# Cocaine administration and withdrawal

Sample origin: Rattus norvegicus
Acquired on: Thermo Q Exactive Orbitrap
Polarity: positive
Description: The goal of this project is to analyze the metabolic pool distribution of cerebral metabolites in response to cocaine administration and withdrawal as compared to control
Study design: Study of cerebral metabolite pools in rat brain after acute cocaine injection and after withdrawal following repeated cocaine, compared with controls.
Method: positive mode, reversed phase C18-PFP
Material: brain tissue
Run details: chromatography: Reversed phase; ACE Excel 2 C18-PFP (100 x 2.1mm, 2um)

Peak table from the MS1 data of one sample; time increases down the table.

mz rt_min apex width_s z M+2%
872.8 2.82 5.8e4 4 - -
561.3 2.82 5.7e4 3 - -
430.3 2.82 4.7e4 3 - -
740.6 2.82 3.8e4 2 - -
831.0 2.82 3.5e4 4 - -
982.5 2.82 3.0e4 6 - -
896.9 2.83 8.6e4 3 1 -
698.3 2.83 8.5e4 3 - -
610.1 2.83 6.0e4 3 - -
873.9 2.83 5.9e4 3 - -
237.1 2.83 3.9e4 3 - -
538.4 2.83 3.8e4 5 - -
562.2 2.83 3.7e4 2 - -
841.2 2.83 3.6e4 3 - -
271.2 2.84 7.1e4 2 1 -
333.1 2.84 4.9e4 2 - -
693.6 2.84 4.2e4 4 - -
524.4 2.84 4.1e4 4 - -
610.9 2.84 4.1e4 3 - -
813.2 2.84 3.4e4 3 - -
532.7 2.84 3.1e4 5 - -
339.2 2.84 1.2e5 3 - -
679.8 2.84 1.1e5 4 - -
868.5 2.84 5.0e4 2 - -
595.1 2.84 4.3e4 2 - -
486.8 2.84 3.8e4 3 - -
682.3 2.84 3.8e4 5 - -
462.0 2.84 3.2e4 3 1 -
488.4 2.84 3.1e4 2 - -
399.3 2.85 1.0e5 2 1 -
775.0 2.85 8.7e4 3 1 -
475.9 2.85 8.7e4 2 1 28
971.3 2.85 7.9e4 2 - -
751.7 2.85 7.4e4 5 - -
868.1 2.85 6.5e4 5 - -
771.0 2.85 5.4e4 2 1 -
806.0 2.85 4.6e4 2 - -
484.6 2.85 4.2e4 2 - -
447.2 2.85 4.1e4 2 - -
276.2 2.85 4.0e4 5 - -
478.9 2.85 3.8e4 3 - -
521.3 2.85 3.5e4 5 - -
950.2 2.85 3.3e4 4 - -
983.8 2.85 3.3e4 2 - -
461.2 2.85 3.2e4 3 - -
890.5 2.86 1.2e5 2 1 -
574.6 2.86 1.0e5 4 - -
633.1 2.86 6.7e4 3 - -
651.7 2.86 6.1e4 4 - -
475.2 2.86 5.0e4 2 - -
614.8 2.86 4.3e4 5 - -
797.2 2.86 4.1e4 4 - -
281.3 2.86 4.0e4 3 - -
854.0 2.86 3.8e4 2 - -
437.0 2.86 3.2e4 2 - -
777.0 2.86 3.1e4 5 - -
445.2 2.86 1.2e5 2 1 -
717.6 2.86 1.0e5 4 1 -
650.3 2.86 5.7e4 1 - -
836.1 2.86 3.3e4 3 - -
611.7 2.86 3.1e4 2 - -
305.3 2.86 3.0e4 2 - -
623.6 2.87 1.2e5 2 - -
236.0 2.87 9.3e4 2 - -
822.4 2.87 8.6e4 5 - -
829.8 2.87 6.5e4 3 - -
636.5 2.87 5.2e4 2 - -
359.2 2.87 5.0e4 3 - -
934.9 2.87 5.0e4 3 - -
548.5 2.87 4.3e4 3 - -
637.7 2.87 4.3e4 2 - -
314.3 2.87 3.8e4 2 - -
898.6 2.87 3.3e4 4 - -
936.9 2.87 3.1e4 3 - -
95.7 2.88 9.6e4 4 - -
888.4 2.88 9.3e4 2 - -
823.1 2.88 8.8e4 4 - -
658.1 2.88 6.1e4 4 - -
596.0 2.88 5.2e4 2 - -
834.4 2.88 4.5e4 3 - -
537.9 2.88 4.5e4 2 - -
607.1 2.88 4.3e4 2 - -
665.0 2.88 3.7e4 3 - -
802.3 2.88 3.4e4 2 - -
777.6 2.88 3.2e4 2 - -
674.7 2.88 1.2e5 2 - -
570.8 2.88 1.1e5 2 - -
518.9 2.88 8.6e4 2 1 -
760.3 2.88 6.6e4 3 1 -
456.9 2.88 5.8e4 3 - -
564.8 2.88 4.3e4 2 - -
730.5 2.88 4.3e4 4 1 -
694.3 2.88 4.0e4 8 - -
827.3 2.88 3.6e4 2 - -
791.4 2.88 3.3e4 3 - -
508.9 2.88 3.2e4 2 - -
806.5 2.89 4.4e4 2 - -
659.2 2.89 4.2e4 5 - -
628.1 2.89 3.2e4 4 - -
661.7 2.90 1.1e5 2 1 -
669.6 2.90 8.9e4 3 - -
670.1 2.90 8.5e4 3 - -
665.9 2.90 8.3e4 2 - -
677.2 2.90 5.1e4 4 - -
608.1 2.90 4.6e4 5 - -
757.4 2.90 3.8e4 5 - -
603.1 2.90 3.1e4 3 - -
468.6 2.90 1.2e5 2 1 -
831.5 2.90 6.7e4 3 - -
617.4 2.90 6.0e4 4 - -
689.2 2.90 5.2e4 6 - -
681.7 2.90 5.1e4 4 - -
987.0 2.90 4.7e4 3 - -
828.7 2.90 4.5e4 7 - -
516.2 2.90 4.4e4 2 - -
529.1 2.90 4.3e4 4 - -
885.5 2.90 4.2e4 2 - -
905.7 2.90 3.9e4 3 - -
993.0 2.90 3.8e4 4 - -
684.7 2.90 3.8e4 4 - -
373.2 2.90 3.7e4 3 - -
887.9 2.90 3.4e4 5 - -
899.0 2.90 3.1e4 2 - -
374.4 2.90 3.1e4 4 - -
922.3 2.90 3.0e4 4 - -
820.2 2.91 1.2e5 3 1 -
596.7 2.91 7.6e4 3 - -
545.4 2.91 7.1e4 5 - -
974.8 2.91 4.5e4 5 - -
689.8 2.91 3.9e4 7 - -
701.3 2.91 3.2e4 3 - -
853.6 2.91 3.1e4 6 - -
824.0 2.92 9.5e4 3 - -
894.4 2.92 9.3e4 2 - -
300.2 2.92 8.8e4 2 - -
904.1 2.92 7.6e4 2 - -
623.8 2.92 6.0e4 2 - -
726.8 2.92 5.5e4 5 - -
775.0 2.92 5.4e4 3 1 -
820.6 2.92 5.4e4 3 - -
275.2 2.92 5.3e4 2 - -
953.0 2.92 4.7e4 2 - -
389.6 2.92 4.3e4 2 - -
853.0 2.92 3.8e4 6 - -
895.8 2.92 3.7e4 7 - -
849.7 2.92 3.7e4 4 - -
998.9 2.92 3.7e4 2 1 -
266.0 2.92 3.3e4 1 - -
945.1 2.92 3.3e4 8 - -
96.1 2.92 1.4e5 3 - -
439.8 2.92 1.2e5 2 - -
441.8 2.92 1.1e5 2 - -
198.2 2.92 1.1e5 4 - -
866.6 2.92 1.0e5 2 - -
442.9 2.92 6.3e4 2 - -
724.1 2.92 6.0e4 3 - -
713.9 2.92 5.9e4 4 - -
387.8 2.92 5.7e4 3 - -
980.6 2.92 5.7e4 3 1 -
827.7 2.92 5.4e4 2 - -
729.6 2.92 5.0e4 2 - -
936.0 2.92 5.0e4 7 - -
666.8 2.92 4.6e4 3 - -
909.4 2.92 4.0e4 2 - -
986.3 2.92 3.1e4 2 - -
978.2 2.92 3.1e4 4 - -
440.8 2.93 1.4e5 2 - -
438.8 2.93 1.1e5 2 - -
892.1 2.93 1.1e5 4 1 -
831.9 2.93 6.2e4 5 - -
755.8 2.93 5.8e4 4 - -
477.8 2.93 5.2e4 2 - -
941.2 2.93 4.4e4 6 - -
739.5 2.93 4.2e4 4 - -
906.7 2.93 3.7e4 4 - -
921.3 2.93 3.3e4 2 - -
783.3 2.93 3.2e4 4 - -
954.5 2.93 3.2e4 5 - -
642.6 2.94 1.3e5 3 1 -
748.0 2.94 1.1e5 4 - -
567.1 2.94 6.6e4 3 - -
647.7 2.94 6.3e4 3 - -
656.8 2.94 5.8e4 5 - -
142.2 2.94 5.6e4 2 - -
896.3 2.94 5.2e4 3 - -
784.6 2.94 4.9e4 4 - -
691.0 2.94 4.6e4 3 - -
665.4 2.94 4.6e4 1 - -
700.8 2.94 4.4e4 2 - -
745.6 2.94 3.6e4 8 - -
963.6 2.94 3.5e4 6 - -
857.5 2.94 3.2e4 4 - -
977.5 2.94 3.1e4 3 - -
883.0 2.94 7.9e4 4 - -
621.6 2.94 7.1e4 2 - -
706.9 2.94 6.8e4 3 - -
893.9 2.94 6.3e4 4 - -
714.9 2.94 5.6e4 4 - -
881.8 2.94 5.4e4 4 - -
233.2 2.94 4.7e4 3 - -
699.7 2.94 4.6e4 5 - -
851.6 2.94 4.3e4 4 - -
747.1 2.94 4.0e4 2 - -
919.9 2.94 4.0e4 4 - -
750.2 2.94 4.0e4 6 - -
588.8 2.94 3.9e4 3 - -
437.4 2.94 3.8e4 2 - -
875.1 2.94 3.8e4 2 - -
671.7 2.94 3.6e4 4 - -
748.4 2.94 3.6e4 6 - -
930.3 2.94 3.6e4 4 - -
879.8 2.94 3.6e4 4 - -
680.8 2.94 3.5e4 4 - -
213.2 2.94 3.3e4 4 - -
635.6 2.94 3.3e4 4 - -
979.0 2.94 3.2e4 1 - -
630.6 2.94 3.2e4 5 - -
867.1 2.94 3.2e4 4 - -
672.5 2.94 3.1e4 4 - -
939.9 2.94 3.1e4 6 - -
968.7 2.94 3.1e4 5 - -
976.0 2.94 3.1e4 3 - -
250.1 2.94 3.1e4 3 - -
668.9 2.94 3.0e4 4 - -
480.4 2.95 1.3e5 3 1 -
588.2 2.95 1.0e5 2 - -
752.3 2.95 9.7e4 2 - -
704.3 2.95 8.8e4 3 - -
621.1 2.95 7.5e4 2 - -
721.6 2.95 6.7e4 2 - -
705.3 2.95 6.5e4 3 - -
735.3 2.95 6.4e4 5 - -
887.4 2.95 5.5e4 4 1 -
890.9 2.95 5.2e4 3 - -
712.9 2.95 5.1e4 3 - -
663.6 2.95 4.9e4 3 - -
500.3 2.95 4.3e4 2 - -
602.4 2.95 3.8e4 4 - -
631.1 2.95 3.8e4 6 - -
840.9 2.95 3.8e4 5 - -
707.4 2.95 3.7e4 4 - -
699.1 2.95 3.5e4 4 - -
808.0 2.95 3.5e4 4 - -
763.7 2.95 3.2e4 3 - -
798.3 2.96 8.3e4 5 - -
615.3 2.96 7.3e4 5 - -
912.1 2.96 4.8e4 4 - -
958.2 2.96 4.2e4 6 - -
783.8 2.96 4.2e4 3 - -
880.4 2.96 4.0e4 6 - -
710.9 2.96 3.1e4 2 - -
917.9 2.96 1.2e5 2 - -
845.8 2.96 6.5e4 2 - -
714.6 2.96 4.4e4 3 - -
645.1 2.96 4.3e4 3 - -
602.9 2.96 3.5e4 4 - -
884.1 2.96 3.4e4 3 - -
612.6 2.97 1.3e5 4 1 -
510.8 2.97 1.1e5 3 - -
806.4 2.97 8.3e4 2 - -
341.4 2.97 6.8e4 3 1 -
633.3 2.97 6.4e4 3 - -
807.0 2.97 6.3e4 3 - -
969.8 2.97 5.9e4 4 - -
813.3 2.97 5.5e4 2 - -
814.4 2.97 5.4e4 6 1 -
706.4 2.97 5.3e4 5 - -
604.9 2.97 4.3e4 4 - -
850.4 2.97 4.1e4 5 - -
543.4 2.97 4.1e4 2 - -
831.1 2.97 3.9e4 8 - -
659.2 2.97 3.5e4 3 - -
791.7 2.97 3.1e4 4 - -
724.6 2.98 1.3e5 2 - -
511.1 2.98 1.2e5 3 - -
817.1 2.98 1.1e5 4 - -
651.6 2.98 7.9e4 3 - -
591.3 2.98 7.4e4 4 - -
686.7 2.98 7.0e4 6 - -
610.2 2.98 4.9e4 2 - -
609.2 2.98 4.5e4 2 - -
754.6 2.98 4.5e4 4 - -
664.5 2.98 4.5e4 5 - -
915.0 2.98 4.4e4 2 1 -
886.1 2.98 4.2e4 3 1 -
884.4 2.98 4.0e4 5 - -
717.8 2.98 3.9e4 7 - -
575.9 2.98 3.5e4 6 - -
732.8 2.98 3.3e4 5 - -
262.2 2.98 3.2e4 2 - -
591.6 2.98 1.3e5 2 - -
843.1 2.98 5.8e4 2 - -
943.2 2.98 3.9e4 5 - -
715.7 2.98 3.0e4 6 - -
800.3 2.99 1.3e5 2 - -
254.0 2.99 9.3e4 3 1 -
723.1 2.99 7.0e4 2 - -
812.2 2.99 6.1e4 7 - -
928.3 2.99 4.8e4 4 - -
210.1 2.99 4.3e4 6 - -
801.7 2.99 4.1e4 3 - -
678.0 2.99 3.6e4 4 - -
977.2 2.99 3.6e4 2 - -
871.8 2.99 3.2e4 6 - -
914.1 2.99 3.1e4 6 - -
869.5 2.99 3.1e4 2 - -
600.7 3.00 1.3e5 2 1 -
632.7 3.00 8.8e4 2 - -
695.9 3.00 6.7e4 3 - -
758.2 3.00 5.8e4 2 1 -
725.5 3.00 5.6e4 5 - -
688.8 3.00 5.5e4 2 - -
559.4 3.00 5.5e4 2 1 -
698.5 3.00 5.1e4 2 - -
747.5 3.00 4.6e4 3 - -
593.2 3.00 4.3e4 8 - -
749.5 3.00 3.9e4 2 - -
253.3 3.00 3.3e4 7 - -
669.2 3.00 3.3e4 6 - -
667.7 3.00 3.0e4 6 - -
592.6 3.00 1.2e5 4 - -
680.0 3.00 7.4e4 4 - -
970.5 3.00 5.4e4 4 - -
741.4 3.00 5.1e4 6 - -
601.5 3.00 5.1e4 5 - -
692.3 3.00 4.0e4 6 - -
902.5 3.00 3.8e4 4 - -
983.7 3.00 3.8e4 9 - -
577.9 3.00 3.6e4 2 - -
710.4 3.00 3.6e4 3 - -
929.6 3.00 3.5e4 3 - -
719.8 3.00 3.3e4 2 - -
95.3 3.00 3.2e4 4 - -
622.2 3.00 3.2e4 5 - -
329.5 3.00 3.1e4 4 - -
801.2 3.01 7.9e4 4 - -
841.4 3.01 6.6e4 2 - -
856.7 3.01 5.5e4 2 - -
612.2 3.01 4.3e4 2 - -
650.7 3.01 3.5e4 3 - -
598.3 3.01 3.3e4 4 - -
328.2 3.01 3.3e4 2 - -
216.1 3.02 6.6e4 3 - -
611.1 3.02 5.1e4 10 - -
606.5 3.02 4.9e4 2 - -
280.3 3.02 4.4e4 2 - -
779.3 3.02 4.0e4 3 - -
973.5 3.02 3.9e4 2 - -
346.2 3.02 8.7e4 2 - -
211.2 3.02 7.5e4 5 - -
809.6 3.02 5.7e4 5 - -
347.3 3.02 5.2e4 3 - -
742.5 3.02 5.0e4 4 - -
527.4 3.02 4.7e4 3 - -
544.6 3.02 4.0e4 3 - -
732.1 3.02 3.3e4 3 - -
867.5 3.02 3.2e4 2 - -
881.3 3.02 3.2e4 2 1 -
793.2 3.03 7.9e4 4 - -
558.8 3.03 7.1e4 4 1 -
628.1 3.03 5.3e4 4 - -
608.2 3.03 4.8e4 3 - -
900.3 3.03 4.7e4 3 - -
709.4 3.03 3.8e4 2 - -
225.2 3.03 3.5e4 3 - -
848.2 3.03 3.3e4 4 - -
711.9 3.03 3.1e4 2 - -
657.2 3.03 3.1e4 7 - -
743.1 3.04 6.1e4 5 - -
608.8 3.04 5.9e4 3 - -
775.2 3.04 5.3e4 2 - -
837.2 3.04 4.7e4 4 - -
605.6 3.04 4.6e4 4 - -
781.3 3.04 4.3e4 4 - -
358.2 3.04 4.0e4 2 - -
503.2 3.04 3.9e4 4 - -
964.9 3.04 3.8e4 2 - -
827.5 3.04 3.7e4 5 - -
986.5 3.04 3.3e4 4 - -
349.2 3.04 3.1e4 3 - -
923.2 3.04 3.0e4 6 - -
337.3 3.04 3.0e4 4 - -
898.1 3.04 8.1e4 3 - -
614.2 3.04 7.0e4 4 - -
799.8 3.04 7.0e4 3 - -
740.2 3.04 6.5e4 6 - -
758.9 3.04 6.5e4 3 - -
402.9 3.04 5.9e4 4 - -
765.7 3.04 5.5e4 6 - -
834.2 3.04 4.2e4 7 - -
629.5 3.04 4.0e4 3 - -
805.6 3.04 3.7e4 7 - -
785.0 3.04 3.5e4 3 - -
571.5 3.04 3.1e4 2 - -
769.3 3.05 8.9e4 4 - -
765.2 3.05 7.8e4 3 - -
973.1 3.05 7.4e4 2 - -
550.4 3.05 5.5e4 3 - -
838.3 3.05 5.4e4 3 - -
780.5 3.05 5.1e4 6 - -
